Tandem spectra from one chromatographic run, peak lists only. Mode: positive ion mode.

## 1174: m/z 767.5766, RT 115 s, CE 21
175.088 34
488.657 38
606.569 100
608.568 66

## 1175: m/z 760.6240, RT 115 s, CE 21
149.045 88
221.084 47
281.052 69
283.047 47
299.062 100
300.062 61
301.059 79
302.760 45
342.019 44
355.071 88
357.067 65
359.029 65
361.025 74
416.039 63
417.037 59
431.087 59
505.106 61
590.926 55

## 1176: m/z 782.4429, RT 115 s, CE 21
203.085 31
215.863 8
256.821 20
258.818 8
314.780 14
316.776 8
339.052 8
355.096 7
372.737 14
374.734 7
430.696 20
432.695 14
476.482 6
488.653 9
548.610 12
550.607 11
666.523 8
782.442 100

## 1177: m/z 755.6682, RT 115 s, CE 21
203.085 100
245.841 20
290.784 19
742.243 19

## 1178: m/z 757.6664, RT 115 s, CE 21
149.044 22
190.882 12
221.085 40
229.025 12
239.095 20
281.051 53
299.061 100
341.019 31
355.070 56
359.028 53
415.037 39
429.089 37
503.109 36
522.976 13
573.316 11

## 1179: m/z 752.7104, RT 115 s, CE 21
129.916 73
148.888 70
181.807 95
184.127 79
198.981 79
299.932 75
398.825 89
543.088 100
692.516 85

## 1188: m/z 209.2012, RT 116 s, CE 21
51.053 2
149.023 5
150.860 2
191.106 2
209.201 100

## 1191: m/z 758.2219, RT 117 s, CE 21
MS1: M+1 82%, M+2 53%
149.045 8
165.805 2
167.056 7
221.085 4
225.043 9
239.095 10
242.084 2
281.051 15
285.011 3
299.062 33
341.020 3
355.071 13
359.028 19
415.037 15
429.089 16
503.106 15
546.616 3
758.221 100

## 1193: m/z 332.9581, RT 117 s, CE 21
99.121 2
101.934 2
124.869 2
238.044 2
246.975 5
256.997 6
258.976 3
260.991 8
262.971 2
272.991 7
275.007 26
276.986 54
291.002 100
303.038 8
305.018 23
309.012 9
323.027 4
332.958 49

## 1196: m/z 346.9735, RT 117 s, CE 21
242.982 2
260.991 11
262.970 3
272.990 8
275.007 6
276.986 6
287.008 3
291.002 100
292.002 2
305.017 99
306.018 1
309.013 7
323.028 5
331.033 2
333.049 1
346.974 22

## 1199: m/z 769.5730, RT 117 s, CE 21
178.797 16
203.085 100
236.917 13
241.790 13
303.890 15
306.284 15
490.478 14
506.029 16
608.564 28
688.539 16

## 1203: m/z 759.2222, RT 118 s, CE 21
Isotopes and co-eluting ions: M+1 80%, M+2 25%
149.045 9
221.084 8
239.096 4
281.051 12
282.051 4
299.061 21
300.063 8
355.070 9
356.069 6
359.028 6
360.030 8
415.038 5
416.038 7
430.090 5
504.109 8
546.614 4
639.499 4
759.222 100

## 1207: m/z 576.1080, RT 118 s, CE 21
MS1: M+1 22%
119.000 48
202.089 100
293.012 51
410.935 93
428.230 51
530.102 49
562.894 100

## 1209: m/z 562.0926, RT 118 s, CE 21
61.011 27
75.103 27
96.922 34
116.943 30
129.023 30
202.089 54
208.012 28
229.228 26
344.414 27
406.943 35
424.951 33
438.966 100
452.984 34
513.039 36

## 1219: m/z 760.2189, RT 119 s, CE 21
102.059 4
149.045 8
184.074 6
197.907 4
203.085 12
239.094 5
281.053 6
282.052 5
299.062 20
301.059 7
357.067 5
357.429 4
359.028 5
416.036 4
417.039 5
429.092 4
431.088 5
760.221 100

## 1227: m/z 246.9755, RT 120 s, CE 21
60.012 11
123.080 22
133.063 12
187.845 10
189.239 11
203.021 25
215.022 17
219.172 11
233.032 100
246.976 22

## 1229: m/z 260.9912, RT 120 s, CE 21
54.078 54
69.892 60
80.948 62
82.945 74
173.949 58
202.089 100
247.048 90
260.992 60

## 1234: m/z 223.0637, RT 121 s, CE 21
59.000 2
99.044 15
107.080 2
149.024 4
164.920 9
170.023 2
205.159 3
207.033 8
209.012 3
223.064 100

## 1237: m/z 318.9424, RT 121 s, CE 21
244.998 1
256.996 8
260.991 2
262.970 2
272.991 2
275.007 45
276.986 7
287.007 9
291.001 4
293.019 1
305.017 100
318.942 7

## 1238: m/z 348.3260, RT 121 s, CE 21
80.948 4
203.085 10
260.991 3
261.991 8
262.988 4
272.990 3
273.992 6
276.007 4
277.986 5
288.007 3
291.001 21
292.002 73
292.999 29
305.017 13
306.018 76
307.014 25
310.014 3
348.326 100

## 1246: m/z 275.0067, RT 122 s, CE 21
61.928 17
201.091 24
203.086 100
273.117 16

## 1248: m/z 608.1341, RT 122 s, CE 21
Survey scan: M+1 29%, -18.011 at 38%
78.989 40
100.074 40
133.087 55
177.938 38
252.888 37
258.817 50
409.915 37
432.696 35
452.981 70
484.923 36
485.009 100
490.653 54
499.029 43
603.626 47

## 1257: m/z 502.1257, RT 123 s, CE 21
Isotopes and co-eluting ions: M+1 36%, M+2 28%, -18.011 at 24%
59.049 80
88.112 100
168.895 73
285.325 96
290.204 93
340.230 80
470.899 89
484.357 91

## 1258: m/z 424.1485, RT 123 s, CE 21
52.916 22
80.948 63
158.122 20
196.022 20
239.149 25
262.134 24
282.888 21
306.765 42
308.762 55
393.015 61
410.936 100
411.025 43

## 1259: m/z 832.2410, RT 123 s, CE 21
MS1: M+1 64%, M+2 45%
121.034 5
149.045 6
158.146 5
185.878 5
221.085 10
233.741 5
239.095 8
266.955 5
281.052 10
299.062 12
355.070 54
359.029 6
377.981 5
415.037 10
429.089 7
489.055 5
500.011 5
832.241 100

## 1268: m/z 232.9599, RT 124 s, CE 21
80.948 15
87.063 9
189.005 17
201.006 18
203.086 51
215.022 14
219.015 100

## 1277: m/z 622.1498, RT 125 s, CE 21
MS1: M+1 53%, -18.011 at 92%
85.108 100
176.154 83
419.904 92

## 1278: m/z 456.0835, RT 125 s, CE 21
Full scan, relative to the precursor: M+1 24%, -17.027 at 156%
140.925 18
171.135 17
203.085 100
215.840 18
454.276 18

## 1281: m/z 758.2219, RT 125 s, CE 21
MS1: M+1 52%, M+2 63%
147.991 2
149.045 10
165.028 2
167.055 4
221.084 6
225.044 8
239.095 7
281.051 13
299.062 31
341.018 5
355.070 15
359.029 12
415.035 13
429.089 12
503.107 11
657.395 3
758.222 100

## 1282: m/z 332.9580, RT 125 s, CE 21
59.072 3
73.955 3
246.976 6
256.996 7
260.991 7
268.886 3
272.992 3
275.007 42
276.986 58
287.007 4
291.002 100
294.997 3
303.038 18
305.017 45
309.012 9
318.942 4
323.028 3
332.958 50

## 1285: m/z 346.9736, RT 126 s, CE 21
242.981 2
256.996 1
260.991 13
262.971 2
272.991 9
275.007 5
276.986 6
287.007 3
291.002 99
292.003 1
305.017 100
309.012 7
316.962 1
319.033 1
323.028 6
331.033 2
337.043 1
346.974 14

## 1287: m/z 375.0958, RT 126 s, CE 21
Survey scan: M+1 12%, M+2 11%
80.925 4
90.052 4
154.125 5
276.986 13
277.986 37
291.001 47
292.002 100
309.012 6
310.012 11
327.276 4

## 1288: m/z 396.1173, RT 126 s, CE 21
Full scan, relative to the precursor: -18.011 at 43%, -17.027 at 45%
116.058 91
162.170 85
191.981 87
306.366 100
372.686 93

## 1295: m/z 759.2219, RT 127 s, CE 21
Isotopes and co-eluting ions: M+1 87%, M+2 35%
149.045 8
222.084 4
281.052 9
282.050 4
299.062 21
300.062 9
341.018 7
342.017 4
355.070 7
359.030 5
415.036 5
416.036 10
429.088 4
430.089 11
503.110 4
504.109 9
624.894 4
759.222 100

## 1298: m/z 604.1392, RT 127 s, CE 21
73.943 64
119.908 71
149.974 81
158.984 61
228.280 75
262.978 74
421.067 76
590.931 100

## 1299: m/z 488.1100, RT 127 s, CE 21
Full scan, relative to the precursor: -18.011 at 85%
75.046 55
80.948 100
82.945 64
149.113 68
174.818 71
207.806 57
280.923 64
288.906 54
290.030 53
483.274 64

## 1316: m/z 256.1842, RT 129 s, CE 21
80.948 11
82.945 5
88.076 3
140.904 3
194.009 13
198.862 2
256.184 100

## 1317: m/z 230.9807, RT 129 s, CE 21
168.998 4
183.014 5
184.994 1
187.009 14
198.185 2
199.009 15
201.024 19
203.004 3
212.202 1
213.024 14
217.019 100
218.019 1

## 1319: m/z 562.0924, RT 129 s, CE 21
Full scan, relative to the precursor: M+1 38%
65.045 20
80.948 27
91.898 22
203.086 100
438.968 44
485.572 20
499.024 22
529.278 25

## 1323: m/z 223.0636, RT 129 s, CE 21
74.929 1
79.040 1
99.044 8
111.882 1
119.850 1
149.023 3
164.921 5
164.929 2
173.930 1
207.032 11
209.012 2
218.163 1
223.064 100

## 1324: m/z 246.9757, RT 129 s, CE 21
76.015 13
124.937 11
129.071 11
203.021 17
215.021 24
233.031 100
246.975 14

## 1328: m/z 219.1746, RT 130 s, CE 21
84.960 3
101.928 3
120.934 3
137.893 3
186.951 3
189.006 3
202.065 5
203.086 14
205.001 11
219.174 100

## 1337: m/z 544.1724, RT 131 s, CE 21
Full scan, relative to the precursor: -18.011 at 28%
60.081 44
74.945 20
237.830 20
310.759 39
333.761 21
351.834 21
366.723 23
391.362 18
512.949 100

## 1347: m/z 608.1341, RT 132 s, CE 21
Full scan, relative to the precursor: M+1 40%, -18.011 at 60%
104.071 16
203.085 100
452.983 22
494.534 15

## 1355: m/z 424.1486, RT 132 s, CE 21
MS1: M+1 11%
55.037 34
80.948 100
153.072 34
186.815 30
218.093 35
258.736 32
308.763 93
337.188 32
393.015 45
410.936 80

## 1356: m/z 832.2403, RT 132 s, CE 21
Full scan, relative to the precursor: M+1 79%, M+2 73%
168.944 5
221.085 18
239.095 10
281.051 7
299.062 11
355.070 58
503.101 6
832.241 100

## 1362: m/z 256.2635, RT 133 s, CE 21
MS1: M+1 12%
80.948 3
82.945 1
194.009 3
198.862 1
243.017 1
256.263 100

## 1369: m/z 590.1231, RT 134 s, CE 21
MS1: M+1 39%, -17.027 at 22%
103.930 64
176.100 57
424.951 100
515.949 60
524.474 62
545.378 63

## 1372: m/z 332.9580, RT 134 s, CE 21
79.893 4
152.856 6
208.215 5
256.996 17
260.991 14
272.992 9
275.007 100
276.986 44
287.007 12
291.002 84
293.018 5
294.998 6
303.038 32
305.017 98
309.012 5
318.942 6
323.028 8
332.958 69

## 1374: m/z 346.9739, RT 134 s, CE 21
163.164 1
242.982 3
256.995 1
260.991 11
262.970 1
272.991 12
275.007 6
276.987 6
287.007 3
291.002 100
305.017 99
309.012 6
317.017 1
323.027 5
331.034 1
337.045 1
346.974 17

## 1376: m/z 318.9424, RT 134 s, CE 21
76.109 1
96.128 2
213.226 2
244.997 2
256.996 7
262.107 2
262.971 2
275.007 44
276.985 3
287.007 7
291.002 3
293.017 3
305.017 100
318.942 9

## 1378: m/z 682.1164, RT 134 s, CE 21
80.948 63
96.068 50
101.075 59
108.116 59
140.825 47
167.983 73
223.781 50
231.771 69
239.056 58
242.821 56
248.242 55
484.919 96
498.932 100
505.248 59
575.921 56
629.009 54

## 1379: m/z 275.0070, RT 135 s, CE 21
55.009 77
55.896 92
57.006 86
102.074 85
149.096 85
175.825 87
257.190 100

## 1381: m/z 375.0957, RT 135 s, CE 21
54.922 1
74.963 1
202.952 1
246.975 1
260.992 1
262.970 2
276.986 40
291.002 100
292.001 2
294.997 4
296.755 1
309.012 15
317.018 1
319.032 1
323.029 2
332.958 1
366.772 1
375.096 54

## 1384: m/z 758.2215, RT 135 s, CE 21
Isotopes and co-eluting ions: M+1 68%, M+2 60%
104.095 3
149.045 12
167.056 4
203.085 15
221.085 8
225.042 4
239.095 4
252.806 3
281.051 14
299.062 32
341.018 8
355.070 11
359.029 16
415.036 17
429.087 14
454.233 3
503.109 13
758.222 100

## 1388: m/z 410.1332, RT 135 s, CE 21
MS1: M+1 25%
51.068 14
80.948 18
112.136 16
123.150 16
203.085 100
346.977 16
396.920 20

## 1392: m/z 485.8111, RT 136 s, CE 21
70.021 13
87.876 12
203.085 100
290.354 14
425.952 18
437.998 13
452.983 21
453.980 26
470.991 16
471.990 15

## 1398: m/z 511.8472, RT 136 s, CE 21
67.881 100
84.964 76
89.060 85
90.040 87
125.105 80
246.147 87
291.680 100
291.806 92
327.202 82
440.779 88

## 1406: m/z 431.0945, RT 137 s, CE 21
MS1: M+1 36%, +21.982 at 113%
74.915 4
78.069 4
82.945 5
98.984 8
122.893 4
154.025 4
154.949 5
203.085 33
208.954 7
242.898 5
274.099 18
298.078 5
431.095 100

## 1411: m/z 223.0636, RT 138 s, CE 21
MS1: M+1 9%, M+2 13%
63.942 1
74.017 1
86.886 2
99.044 2
123.112 1
149.023 2
164.921 2
202.892 1
203.085 7
207.033 4
223.064 100

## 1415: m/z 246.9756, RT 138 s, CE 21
58.987 22
177.055 23
233.032 100
246.975 22

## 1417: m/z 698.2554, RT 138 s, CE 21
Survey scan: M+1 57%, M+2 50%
84.980 18
91.998 17
96.878 16
140.824 19
168.178 16
194.086 16
203.085 86
221.085 35
239.095 34
295.103 32
299.062 21
369.120 27
698.256 100

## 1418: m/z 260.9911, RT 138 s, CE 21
51.989 40
53.948 31
78.972 30
98.987 31
113.096 46
142.839 33
150.891 36
191.071 100
191.107 43
202.066 63
203.984 37
247.048 55

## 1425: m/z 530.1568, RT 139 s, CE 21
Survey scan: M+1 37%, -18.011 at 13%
124.828 86
175.069 100
245.297 86
347.846 82
381.235 77
420.096 78
423.722 78
528.135 83

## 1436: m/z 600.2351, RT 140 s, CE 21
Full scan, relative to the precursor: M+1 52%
80.010 48
83.062 54
102.128 74
202.089 100
217.202 57
308.763 53
370.009 50
422.866 58
515.859 59
546.821 53
564.453 53

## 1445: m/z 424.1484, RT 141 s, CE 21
60.084 44
74.932 34
80.948 54
83.008 36
132.871 37
308.763 100
366.722 69
410.935 67

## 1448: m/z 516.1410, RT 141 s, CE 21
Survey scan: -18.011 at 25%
59.961 15
59.974 15
62.915 16
102.128 41
122.027 15
134.022 15
172.941 18
203.085 100
326.065 18
387.047 17
472.827 16

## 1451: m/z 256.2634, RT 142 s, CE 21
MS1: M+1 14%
80.948 2
88.076 1
194.009 4
198.862 1
256.263 100

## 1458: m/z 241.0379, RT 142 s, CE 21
50.995 24
62.077 24
63.033 26
74.951 24
102.128 100
124.875 24
163.147 28
165.006 26
241.038 74

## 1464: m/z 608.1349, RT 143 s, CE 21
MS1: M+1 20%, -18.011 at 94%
82.010 50
87.976 47
114.881 51
131.068 49
202.089 100
228.188 55
247.868 49
515.836 52

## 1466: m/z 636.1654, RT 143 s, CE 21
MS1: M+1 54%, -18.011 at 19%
139.012 100
338.041 83
397.817 97
470.994 95

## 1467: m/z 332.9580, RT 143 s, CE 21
101.963 6
103.859 5
110.969 6
168.886 6
203.085 29
256.995 8
260.068 6
262.829 6
275.007 100
276.987 29
291.002 65
303.038 33
305.017 82
332.958 55

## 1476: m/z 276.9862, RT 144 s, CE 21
99.017 6
157.815 5
221.117 9
234.185 8
235.169 15
246.975 10
262.971 35
276.986 100

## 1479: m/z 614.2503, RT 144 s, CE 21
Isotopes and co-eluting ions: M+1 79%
78.954 15
102.128 31
203.085 100
210.836 16
614.248 19

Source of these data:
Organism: Homo sapiens; human cytomegalovirus
Mass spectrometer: Thermo Orbitrap Exploris 240
Preparation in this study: Cells scraped in cold 50% methanol, two chloroform extractions, dried under nitrogen, resuspended in chloroform:methanol:isopropanol 1:1:1. Reversed-phase Kinetex C18 LC, Orbitrap Exploris 240, positive mode.
Dose: 100 ug/mL
Time: 72 hours post infection
Treatment: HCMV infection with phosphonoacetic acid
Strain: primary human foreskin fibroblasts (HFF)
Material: cultured primary fibroblast cells
Method: positive mode, reversed phase C18
Data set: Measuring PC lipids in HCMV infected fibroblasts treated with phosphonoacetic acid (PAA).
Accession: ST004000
